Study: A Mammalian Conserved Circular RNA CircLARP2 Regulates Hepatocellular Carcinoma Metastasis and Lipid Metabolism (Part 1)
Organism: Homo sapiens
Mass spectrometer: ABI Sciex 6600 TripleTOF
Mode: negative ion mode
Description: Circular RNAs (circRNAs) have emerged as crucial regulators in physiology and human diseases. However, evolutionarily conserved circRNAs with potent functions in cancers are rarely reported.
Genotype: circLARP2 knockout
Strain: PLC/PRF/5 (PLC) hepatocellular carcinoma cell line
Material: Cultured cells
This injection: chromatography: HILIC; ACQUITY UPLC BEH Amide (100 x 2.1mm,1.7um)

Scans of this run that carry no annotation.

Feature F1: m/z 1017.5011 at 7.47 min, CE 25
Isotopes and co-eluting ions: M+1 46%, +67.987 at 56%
strong (>30%): 112.9852 241.0125 281.2501 881.5170
medium (5-30%): 82.9394 132.9479 170.1036 301.2209 325.7074 871.3610

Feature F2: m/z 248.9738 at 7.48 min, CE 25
strong (>30%): 112.9850 248.9741
medium (5-30%): 180.9122
weak (<5%): 180.9239 180.9730

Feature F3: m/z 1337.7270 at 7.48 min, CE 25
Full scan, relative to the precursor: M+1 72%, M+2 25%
strong (>30%): 80.2956 97.4790 107.6014 781.0267

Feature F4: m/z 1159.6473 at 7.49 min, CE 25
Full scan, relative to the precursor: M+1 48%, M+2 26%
strong (>30%): 1159.6541
medium (5-30%): 112.9850 118.9152 984.1611

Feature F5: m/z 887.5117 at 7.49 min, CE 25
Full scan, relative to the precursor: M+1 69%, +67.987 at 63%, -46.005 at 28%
strong (>30%): 281.2493 327.2341 819.5193
medium (5-30%): 283.2444 401.1804 419.3234 815.0548

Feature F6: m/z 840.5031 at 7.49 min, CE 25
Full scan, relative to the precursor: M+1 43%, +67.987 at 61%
strong (>30%): 112.9847
medium (5-30%): 93.0212 129.1302 424.1327 427.3024 489.4498

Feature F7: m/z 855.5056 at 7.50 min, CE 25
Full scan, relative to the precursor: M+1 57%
strong (>30%): 241.0134 855.5109
medium (5-30%): 106.0360 127.0485 255.2350 301.2201 391.2256 412.3623 447.7848 806.4924

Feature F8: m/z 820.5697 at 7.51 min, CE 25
strong (>30%): 281.2496 282.2530 327.2346 328.2373
medium (5-30%): 152.9952 283.2441 284.2469
weak (<5%): 217.9152 229.1963 760.5494

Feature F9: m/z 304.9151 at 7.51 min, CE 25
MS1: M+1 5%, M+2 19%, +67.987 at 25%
strong (>30%): 174.9560
medium (5-30%): 146.9608
weak (<5%): 304.9140

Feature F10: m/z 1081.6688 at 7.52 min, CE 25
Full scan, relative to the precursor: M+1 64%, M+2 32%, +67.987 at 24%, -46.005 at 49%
strong (>30%): 89.0237 101.0242 832.5789 1035.6630
medium (5-30%): 91.9601 101.9943 112.9855 150.9022 307.1048 339.7026

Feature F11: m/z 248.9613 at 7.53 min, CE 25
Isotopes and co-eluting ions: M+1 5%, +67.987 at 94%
strong (>30%): 112.9850
medium (5-30%): 180.9121
weak (<5%): 180.9236

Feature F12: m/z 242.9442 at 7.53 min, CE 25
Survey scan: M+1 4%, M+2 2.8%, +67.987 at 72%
strong (>30%): 174.9560
medium (5-30%): 146.9609

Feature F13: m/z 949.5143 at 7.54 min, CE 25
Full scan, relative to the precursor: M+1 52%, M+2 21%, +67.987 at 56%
strong (>30%): 881.5231
medium (5-30%): 112.9846 152.9955 241.0138 279.2324 281.2518 301.2176 303.2313 328.9966 417.2437

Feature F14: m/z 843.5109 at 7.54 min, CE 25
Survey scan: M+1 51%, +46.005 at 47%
strong (>30%): 843.5063
medium (5-30%): 112.0536 225.1079 241.0118 241.2184 288.9954 303.2337 305.2508 334.7894 459.8707

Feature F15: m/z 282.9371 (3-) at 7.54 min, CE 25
strong (>30%): 146.9608 214.1961
medium (5-30%): 81.3864 152.9780 214.9069 214.9487 246.1339 270.4563 571.5446 653.5788

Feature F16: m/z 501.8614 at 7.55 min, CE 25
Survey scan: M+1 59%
strong (>30%): 174.9560
medium (5-30%): 91.5621 141.8082 165.7614

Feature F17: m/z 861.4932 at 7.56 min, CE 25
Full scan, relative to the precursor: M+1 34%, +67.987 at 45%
strong (>30%): 255.2337 327.2349 793.5093
medium (5-30%): 152.9830 152.9971 338.8298 670.3239

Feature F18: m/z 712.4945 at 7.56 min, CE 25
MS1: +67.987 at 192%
strong (>30%): 227.2028 251.2011 253.2182 277.2190 304.9150
medium (5-30%): 251.7203 305.0746 418.9529 560.6562 712.4998

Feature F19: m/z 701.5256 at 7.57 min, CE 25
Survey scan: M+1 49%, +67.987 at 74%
strong (>30%): 168.0430 701.5274
medium (5-30%): 78.9582

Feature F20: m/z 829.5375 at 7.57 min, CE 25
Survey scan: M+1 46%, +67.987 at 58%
strong (>30%): 112.9849
medium (5-30%): 99.1072 235.9710 301.8971 326.0584 497.0344 601.7479
weak (<5%): 120.8975 175.1525

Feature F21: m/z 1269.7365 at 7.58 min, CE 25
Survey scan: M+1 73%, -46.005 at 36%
strong (>30%): 125.4448 215.8589 379.4735 679.1475 1149.9575

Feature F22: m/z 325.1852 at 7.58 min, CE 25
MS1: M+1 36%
strong (>30%): 325.1848
medium (5-30%): 146.9606 189.0082
weak (<5%): 109.1376 174.9568 256.8645

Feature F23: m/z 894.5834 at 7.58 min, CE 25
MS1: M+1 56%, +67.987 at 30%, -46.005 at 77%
strong (>30%): 75.7533 112.9857 614.1863 848.5739

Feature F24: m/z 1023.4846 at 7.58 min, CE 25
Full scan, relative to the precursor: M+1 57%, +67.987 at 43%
strong (>30%): 112.9853 281.2499 819.5228
medium (5-30%): 259.0959 279.7611 327.2336

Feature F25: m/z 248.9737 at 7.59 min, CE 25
strong (>30%): 112.9850 248.9742
medium (5-30%): 180.9119
weak (<5%): 180.9236

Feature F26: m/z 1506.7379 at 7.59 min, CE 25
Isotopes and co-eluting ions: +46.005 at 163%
strong (>30%): 213.6690 213.6901 389.5442 986.0217 1443.4487
medium (5-30%): 126.2148 187.9678 203.5572

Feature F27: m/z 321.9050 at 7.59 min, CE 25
strong (>30%): 191.9464
medium (5-30%): 89.7633 117.1676 219.1587 242.3865 273.0195 288.5381

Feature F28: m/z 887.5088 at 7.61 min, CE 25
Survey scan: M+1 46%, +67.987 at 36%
strong (>30%): 281.2499 819.5222
medium (5-30%): 152.9958 283.2447 327.2341

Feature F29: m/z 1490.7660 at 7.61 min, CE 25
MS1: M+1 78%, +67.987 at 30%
strong (>30%): 87.0080 290.0894 1354.7797
medium (5-30%): 89.0236 100.0394 142.0501 312.0714 1063.6964 1355.8024 1376.7562

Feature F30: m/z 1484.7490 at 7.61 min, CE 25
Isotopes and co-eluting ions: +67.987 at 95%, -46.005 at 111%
strong (>30%): 216.9844 218.1273 290.0885 346.0469 388.0565 547.2836 630.7358 823.3190 1392.7395

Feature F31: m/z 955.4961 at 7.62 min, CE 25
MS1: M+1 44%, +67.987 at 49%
strong (>30%): 281.2494 327.2343 819.5211
medium (5-30%): 102.9562 152.9958 323.0910 702.2297 723.8944 727.2648

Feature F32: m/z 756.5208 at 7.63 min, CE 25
strong (>30%): 303.2348 696.5013
medium (5-30%): 215.7508 267.8156 276.3342 281.2516 410.2718 419.9093 524.5286 715.2298

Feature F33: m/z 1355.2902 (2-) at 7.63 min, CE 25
strong (>30%): 87.0080 290.0894
medium (5-30%): 89.0236 100.0397 101.0237 113.0237 142.0505 291.0927 1063.6957 1064.6968

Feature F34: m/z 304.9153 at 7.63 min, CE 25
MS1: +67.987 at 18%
strong (>30%): 174.9560
medium (5-30%): 146.9608
weak (<5%): 304.9183

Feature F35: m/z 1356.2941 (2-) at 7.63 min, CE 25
strong (>30%): 87.0079 290.0894
medium (5-30%): 89.0236 100.0397 101.0236 113.0236 142.0508 291.0925 1064.6992 1065.6996

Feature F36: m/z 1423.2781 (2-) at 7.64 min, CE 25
strong (>30%): 87.0079 290.0891 1354.7874 1355.7903
medium (5-30%): 142.0508 312.0713 1063.7021 1064.6940 1376.7742 1377.7672

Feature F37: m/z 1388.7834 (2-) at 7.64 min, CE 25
strong (>30%): 87.0079 290.0913 1354.7864 1355.7980
medium (5-30%): 80.8269 99.4714 152.7603 217.2164 277.6525 1063.6677

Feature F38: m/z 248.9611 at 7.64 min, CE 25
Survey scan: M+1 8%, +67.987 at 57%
strong (>30%): 112.9849
medium (5-30%): 180.9120
weak (<5%): 180.9237

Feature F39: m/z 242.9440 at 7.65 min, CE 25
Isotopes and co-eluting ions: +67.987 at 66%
strong (>30%): 174.9560
medium (5-30%): 146.9609

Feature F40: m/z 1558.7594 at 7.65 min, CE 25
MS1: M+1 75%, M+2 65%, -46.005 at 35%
strong (>30%): 87.0080 170.5420 175.3986 281.7592 290.0900 312.0707 551.7010 759.0123 820.3238 1354.7788

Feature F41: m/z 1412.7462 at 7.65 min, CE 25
strong (>30%): 87.0079 290.0887 1354.7847
medium (5-30%): 374.1638 1190.4200

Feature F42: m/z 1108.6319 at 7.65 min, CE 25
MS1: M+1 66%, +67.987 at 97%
strong (>30%): 112.9849 523.3318 994.6166 1037.6318
medium (5-30%): 141.0233 221.0158

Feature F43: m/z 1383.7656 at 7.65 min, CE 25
strong (>30%): 181.9892 186.8475 301.8800 301.9066 726.7123

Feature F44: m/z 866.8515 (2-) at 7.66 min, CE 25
strong (>30%): 94.6501 106.2336 112.9855 174.9572 375.5832 419.8858 479.2284
medium (5-30%): 83.4507 91.5585

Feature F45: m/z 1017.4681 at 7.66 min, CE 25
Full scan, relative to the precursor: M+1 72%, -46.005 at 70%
strong (>30%): 131.9042 143.0282 159.8976 215.2004 220.1829 236.9481 310.9878 457.1970 881.5266

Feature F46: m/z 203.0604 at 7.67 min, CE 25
strong (>30%): 161.0130
medium (5-30%): 114.9380 118.9657 156.9993 203.0604
weak (<5%): 158.9966 175.0651

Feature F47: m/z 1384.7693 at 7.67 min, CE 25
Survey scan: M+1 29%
strong (>30%): 87.0085 151.1816 290.0902 330.7317 466.2870 584.5400 1203.0078

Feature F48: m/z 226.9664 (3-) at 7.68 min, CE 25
strong (>30%): 158.9781
medium (5-30%): 130.9831 180.9100
weak (<5%): 112.9850 115.9202 164.9267

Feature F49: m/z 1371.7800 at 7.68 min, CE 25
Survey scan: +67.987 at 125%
strong (>30%): 213.7690 306.0841
medium (5-30%): 242.8919 272.3044 295.7772 316.2866 819.1533

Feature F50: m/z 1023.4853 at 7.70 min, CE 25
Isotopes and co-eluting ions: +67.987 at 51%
strong (>30%): 214.9021 281.2502 327.2347 819.5234
medium (5-30%): 112.9848 283.2449 301.2539 301.9072 417.2321

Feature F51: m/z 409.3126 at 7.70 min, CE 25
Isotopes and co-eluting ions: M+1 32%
strong (>30%): 409.3126
weak (<5%): 301.9057

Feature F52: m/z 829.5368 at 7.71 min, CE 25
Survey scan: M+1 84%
strong (>30%): 112.9850
medium (5-30%): 83.8884 281.2477 328.9944 402.0699 625.1467 808.0408

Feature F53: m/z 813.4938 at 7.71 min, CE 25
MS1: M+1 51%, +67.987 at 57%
strong (>30%): 253.2180 281.2499 745.5068
medium (5-30%): 96.9596 137.9651 199.0394 215.0279 281.2819 325.1209 634.0645

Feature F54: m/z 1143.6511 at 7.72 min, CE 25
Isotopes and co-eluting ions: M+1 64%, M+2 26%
strong (>30%): 1143.6515
weak (<5%): 175.0851 210.9136 296.1262 345.4228 388.0306 948.6252

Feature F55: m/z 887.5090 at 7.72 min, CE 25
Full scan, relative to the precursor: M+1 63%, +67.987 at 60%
strong (>30%): 281.2497 327.2344 819.5197
medium (5-30%): 152.9953 283.2446
weak (<5%): 491.2759

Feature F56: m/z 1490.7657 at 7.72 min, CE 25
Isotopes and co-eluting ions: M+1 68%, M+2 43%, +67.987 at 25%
strong (>30%): 87.0081 290.0891 336.1231 461.2282 1041.3129 1354.7867 1402.0381

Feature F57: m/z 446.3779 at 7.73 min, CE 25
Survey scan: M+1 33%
strong (>30%): 446.3787
medium (5-30%): 174.9560 242.9442
weak (<5%): 75.8274 120.2745 343.4411

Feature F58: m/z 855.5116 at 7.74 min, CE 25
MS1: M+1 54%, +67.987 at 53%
strong (>30%): 112.9850
medium (5-30%): 180.9733 659.5168

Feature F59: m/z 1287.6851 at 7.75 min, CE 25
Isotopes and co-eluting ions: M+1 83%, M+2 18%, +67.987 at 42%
strong (>30%): 290.0884 312.0711 1151.7002
medium (5-30%): 87.0081 491.7013 681.4360 689.8149 978.1995 1195.6654

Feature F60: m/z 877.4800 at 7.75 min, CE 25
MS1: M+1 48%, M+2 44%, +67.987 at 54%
strong (>30%): 281.2499 327.2351 819.5157
medium (5-30%): 153.0274 264.0670 283.2429 326.0231

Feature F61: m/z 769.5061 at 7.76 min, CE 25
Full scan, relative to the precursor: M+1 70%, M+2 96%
strong (>30%): 255.2348 277.2185 279.2356 281.2498 303.2349 305.0909 305.2514 616.8385 769.5106
medium (5-30%): 194.1086

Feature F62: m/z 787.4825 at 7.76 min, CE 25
strong (>30%): 112.9849
medium (5-30%): 659.5158

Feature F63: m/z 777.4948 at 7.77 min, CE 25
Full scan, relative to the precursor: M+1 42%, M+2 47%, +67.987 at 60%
strong (>30%): 102.9561
medium (5-30%): 157.8860 419.0298 435.3721 496.0865 659.5161

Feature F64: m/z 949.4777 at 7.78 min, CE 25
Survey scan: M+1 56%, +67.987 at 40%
strong (>30%): 328.9961
medium (5-30%): 88.0009 111.8911 253.2186 281.2520 310.9861 325.0389 345.7701 593.2321

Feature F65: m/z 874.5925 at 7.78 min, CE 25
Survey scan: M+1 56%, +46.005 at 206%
strong (>30%): 89.0238 101.0238 161.0451 179.0557 532.4772 694.5283 874.5957
medium (5-30%): 113.0239 129.9761 143.0346

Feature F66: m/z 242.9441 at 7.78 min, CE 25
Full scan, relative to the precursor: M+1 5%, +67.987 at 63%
strong (>30%): 174.9560
medium (5-30%): 146.9609

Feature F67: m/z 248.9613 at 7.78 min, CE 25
strong (>30%): 112.9849
medium (5-30%): 180.9121

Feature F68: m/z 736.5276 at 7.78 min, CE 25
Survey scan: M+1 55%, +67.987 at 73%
strong (>30%): 255.2331 301.2194 302.2227 302.8090 334.1038 356.6686 547.3238 638.8416 659.5190
medium (5-30%): 133.9315

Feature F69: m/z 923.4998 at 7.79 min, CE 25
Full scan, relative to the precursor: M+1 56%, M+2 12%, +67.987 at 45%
strong (>30%): 112.9849
medium (5-30%): 180.9731 248.9606

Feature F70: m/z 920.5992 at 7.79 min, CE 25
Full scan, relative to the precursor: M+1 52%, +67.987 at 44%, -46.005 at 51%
strong (>30%): 874.5991
medium (5-30%): 89.0238 101.0238 113.0238 143.0349 174.9572 423.0240 532.4755 694.5316 874.7692

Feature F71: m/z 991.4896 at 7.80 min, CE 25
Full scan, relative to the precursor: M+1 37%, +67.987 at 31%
strong (>30%): 112.9849
medium (5-30%): 180.9732 248.9613 301.9487
weak (<5%): 100.0846 248.9018 305.8545 316.9499 773.2543

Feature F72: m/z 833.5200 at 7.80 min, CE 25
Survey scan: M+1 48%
strong (>30%): 130.9832 158.9779
medium (5-30%): 115.9202 238.8241 472.7589 765.5026 766.7563

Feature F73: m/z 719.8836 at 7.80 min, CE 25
strong (>30%): 659.5164
medium (5-30%): 78.9582 168.0430 660.5203

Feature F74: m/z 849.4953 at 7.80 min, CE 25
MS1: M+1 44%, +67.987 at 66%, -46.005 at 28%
strong (>30%): 174.9560
medium (5-30%): 146.9608

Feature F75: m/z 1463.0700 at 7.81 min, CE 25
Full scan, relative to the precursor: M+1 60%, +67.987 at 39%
strong (>30%): 112.9850
medium (5-30%): 659.5153 660.5220

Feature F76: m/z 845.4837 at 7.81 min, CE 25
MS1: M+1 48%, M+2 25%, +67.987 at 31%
strong (>30%): 102.9561 307.2650 327.2349
medium (5-30%): 174.8720 283.2447 332.2787 340.2409 416.1288 659.5208 752.2921

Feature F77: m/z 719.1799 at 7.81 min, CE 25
strong (>30%): 659.5163
medium (5-30%): 168.0430
weak (<5%): 78.9582

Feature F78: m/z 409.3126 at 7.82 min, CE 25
strong (>30%): 409.3124
weak (<5%): 79.9291 182.5797 184.2671

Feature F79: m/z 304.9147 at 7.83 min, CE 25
strong (>30%): 174.9559
medium (5-30%): 146.9608
weak (<5%): 304.9148

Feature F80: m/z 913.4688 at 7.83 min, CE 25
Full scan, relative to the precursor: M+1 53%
strong (>30%): 102.9560
medium (5-30%): 112.9851 133.8988 217.9066 268.0280 301.8643 307.2646 496.5692 657.2211 799.5774

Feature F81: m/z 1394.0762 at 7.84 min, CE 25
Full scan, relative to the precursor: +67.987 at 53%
strong (>30%): 659.5162
medium (5-30%): 168.0431
weak (<5%): 78.9582

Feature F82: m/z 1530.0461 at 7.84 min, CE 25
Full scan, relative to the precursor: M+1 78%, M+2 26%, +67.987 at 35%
strong (>30%): 112.9849
medium (5-30%): 180.9733 659.5159
weak (<5%): 168.0445 301.9063 351.2434 409.7590 420.3163 496.4070

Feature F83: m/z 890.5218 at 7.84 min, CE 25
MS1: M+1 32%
strong (>30%): 112.9850
weak (<5%): 100.9270 352.1010 546.2786

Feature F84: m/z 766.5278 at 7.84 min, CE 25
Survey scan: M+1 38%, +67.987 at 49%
strong (>30%): 227.2014 243.1970 255.2330 271.2288 706.5261
medium (5-30%): 92.0823 660.5214

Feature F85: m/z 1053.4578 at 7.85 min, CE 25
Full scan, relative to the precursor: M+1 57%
strong (>30%): 174.9562 242.9449
medium (5-30%): 146.9616 172.9888 177.9630 301.9485 310.9322 335.8238

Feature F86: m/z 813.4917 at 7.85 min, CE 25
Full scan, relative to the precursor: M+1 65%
strong (>30%): 253.2174 281.2494 745.5057
medium (5-30%): 75.0830 162.9212 341.3361 387.8694 762.2722

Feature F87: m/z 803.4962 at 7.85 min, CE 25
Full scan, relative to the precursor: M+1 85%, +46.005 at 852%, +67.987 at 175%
strong (>30%): 128.9588 659.5173
medium (5-30%): 217.8929 253.2182 281.2505 301.2166 302.2212 350.7795 556.7479 735.4822

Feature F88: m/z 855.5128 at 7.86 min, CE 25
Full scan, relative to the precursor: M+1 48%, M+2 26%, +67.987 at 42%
strong (>30%): 112.9850
medium (5-30%): 180.9731 659.5163

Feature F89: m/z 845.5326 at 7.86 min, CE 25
strong (>30%): 102.9560 307.2652
medium (5-30%): 152.9959 283.2463 301.9529 327.2342 659.5206 845.5331
weak (<5%): 268.7157 279.2381

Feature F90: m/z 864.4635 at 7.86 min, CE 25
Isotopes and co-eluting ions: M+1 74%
strong (>30%): 267.9689
medium (5-30%): 78.9584 215.9707 548.2296

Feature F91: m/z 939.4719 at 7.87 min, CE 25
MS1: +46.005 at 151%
strong (>30%): 112.9850
medium (5-30%): 96.9850 120.1361 198.9915 292.3062 301.9011 433.7073 441.0968 529.4081 605.8296

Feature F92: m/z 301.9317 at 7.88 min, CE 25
strong (>30%): 100.8284 111.2687 261.6132

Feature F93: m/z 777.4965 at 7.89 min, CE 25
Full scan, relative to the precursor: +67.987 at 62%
strong (>30%): 102.9560
medium (5-30%): 135.8823 517.9912 659.5214 691.3341 709.2120 717.5356

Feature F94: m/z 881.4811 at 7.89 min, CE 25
strong (>30%): 241.0125 255.2338 327.2345 391.2270 553.2803
medium (5-30%): 78.9582 152.9957 223.0012 283.2440 297.0396

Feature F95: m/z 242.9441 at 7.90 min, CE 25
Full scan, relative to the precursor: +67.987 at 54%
strong (>30%): 174.9559
medium (5-30%): 146.9609

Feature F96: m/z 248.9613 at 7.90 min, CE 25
strong (>30%): 112.9850
medium (5-30%): 180.9127

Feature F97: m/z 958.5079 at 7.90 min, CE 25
strong (>30%): 112.9849
medium (5-30%): 116.0179 123.0986 180.9728 273.0872 280.8177 301.9417 399.9331

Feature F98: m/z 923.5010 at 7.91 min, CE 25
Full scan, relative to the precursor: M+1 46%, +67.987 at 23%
strong (>30%): 112.9850
medium (5-30%): 180.9732 248.9626 301.9026
weak (<5%): 174.9558

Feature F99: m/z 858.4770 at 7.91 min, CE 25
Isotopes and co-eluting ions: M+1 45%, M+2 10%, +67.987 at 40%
strong (>30%): 112.9850
medium (5-30%): 180.9729
weak (<5%): 241.0124 301.9044

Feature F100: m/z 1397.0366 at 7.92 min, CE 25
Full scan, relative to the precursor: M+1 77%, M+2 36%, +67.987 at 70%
strong (>30%): 659.5162
medium (5-30%): 168.0432 227.2027 301.9471 660.5209 662.4799
weak (<5%): 772.9251

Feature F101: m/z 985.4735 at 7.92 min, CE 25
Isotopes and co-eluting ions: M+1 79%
strong (>30%): 174.9559 242.9441
medium (5-30%): 100.0301 102.9563 112.9850 146.9608 246.1380 301.9039 356.0065

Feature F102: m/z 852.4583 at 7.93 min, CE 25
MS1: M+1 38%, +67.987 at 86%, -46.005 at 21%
strong (>30%): 146.9607 174.9559
weak (<5%): 118.9654 472.0602

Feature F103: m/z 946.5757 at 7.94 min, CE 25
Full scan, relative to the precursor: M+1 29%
strong (>30%): 112.9847
medium (5-30%): 145.0252 350.6666 602.1342 832.5837

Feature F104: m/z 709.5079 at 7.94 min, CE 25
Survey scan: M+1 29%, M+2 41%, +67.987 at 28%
strong (>30%): 659.5162
medium (5-30%): 168.0430 227.2013 400.9217 680.7835

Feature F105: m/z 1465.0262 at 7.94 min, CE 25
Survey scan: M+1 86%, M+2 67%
strong (>30%): 112.9848 659.5176
medium (5-30%): 107.0679 311.0356 386.9862

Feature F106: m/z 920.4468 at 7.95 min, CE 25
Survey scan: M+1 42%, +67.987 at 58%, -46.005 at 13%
strong (>30%): 174.9560
medium (5-30%): 146.9607 242.9433

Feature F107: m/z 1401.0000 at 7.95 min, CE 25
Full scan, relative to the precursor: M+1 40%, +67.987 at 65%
strong (>30%): 227.2021 662.4811 663.4826
medium (5-30%): 228.2055 421.0066
weak (<5%): 100.0875 452.2808 644.5251 942.1013 1161.6460

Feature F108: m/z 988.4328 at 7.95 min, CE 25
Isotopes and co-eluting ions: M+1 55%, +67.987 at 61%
strong (>30%): 174.9559 242.9447
medium (5-30%): 146.9611
weak (<5%): 82.9020 192.2298 310.9300 680.2453 796.6907

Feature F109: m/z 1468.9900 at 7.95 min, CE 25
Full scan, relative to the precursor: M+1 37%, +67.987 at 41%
strong (>30%): 112.9850
medium (5-30%): 86.0745 113.2474 172.6904 178.2662 220.5833 227.2009 242.3738

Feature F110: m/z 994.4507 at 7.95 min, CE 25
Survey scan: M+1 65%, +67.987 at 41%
strong (>30%): 112.9850
medium (5-30%): 156.7990 180.9731 248.1026 248.9055 248.9616 341.1957 866.9907

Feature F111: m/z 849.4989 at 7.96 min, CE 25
strong (>30%): 174.9558 253.2181 254.2215 789.5303
medium (5-30%): 102.9560 146.9607 283.2442 284.2482 327.2343 328.2385

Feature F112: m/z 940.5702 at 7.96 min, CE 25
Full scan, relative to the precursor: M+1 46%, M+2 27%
strong (>30%): 940.5716
weak (<5%): 96.9593 112.9851 277.8218 337.2473 428.3942

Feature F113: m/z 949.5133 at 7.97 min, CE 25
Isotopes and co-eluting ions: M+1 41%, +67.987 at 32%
strong (>30%): 112.9849
medium (5-30%): 180.9729 241.0181 448.1545 745.5048 817.8100 873.8843 881.5179
weak (<5%): 190.1525 828.6920

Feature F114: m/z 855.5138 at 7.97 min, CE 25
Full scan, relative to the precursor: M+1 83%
strong (>30%): 112.9849
medium (5-30%): 125.3937 225.3760 659.5132

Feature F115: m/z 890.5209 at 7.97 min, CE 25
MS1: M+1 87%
strong (>30%): 112.9849
medium (5-30%): 267.9690 439.3711 518.2145

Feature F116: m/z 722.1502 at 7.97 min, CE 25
strong (>30%): 227.2021 662.4796
medium (5-30%): 255.2337
weak (<5%): 199.1703 452.2818

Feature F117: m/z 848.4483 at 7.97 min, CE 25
strong (>30%): 253.2182 327.2343 788.5266
medium (5-30%): 283.2443 478.2949
weak (<5%): 102.9563 168.0426 301.2185

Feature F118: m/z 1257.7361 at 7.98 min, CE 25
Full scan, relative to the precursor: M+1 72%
strong (>30%): 186.1355 215.7863 271.1147 301.9040 509.7120 536.7324
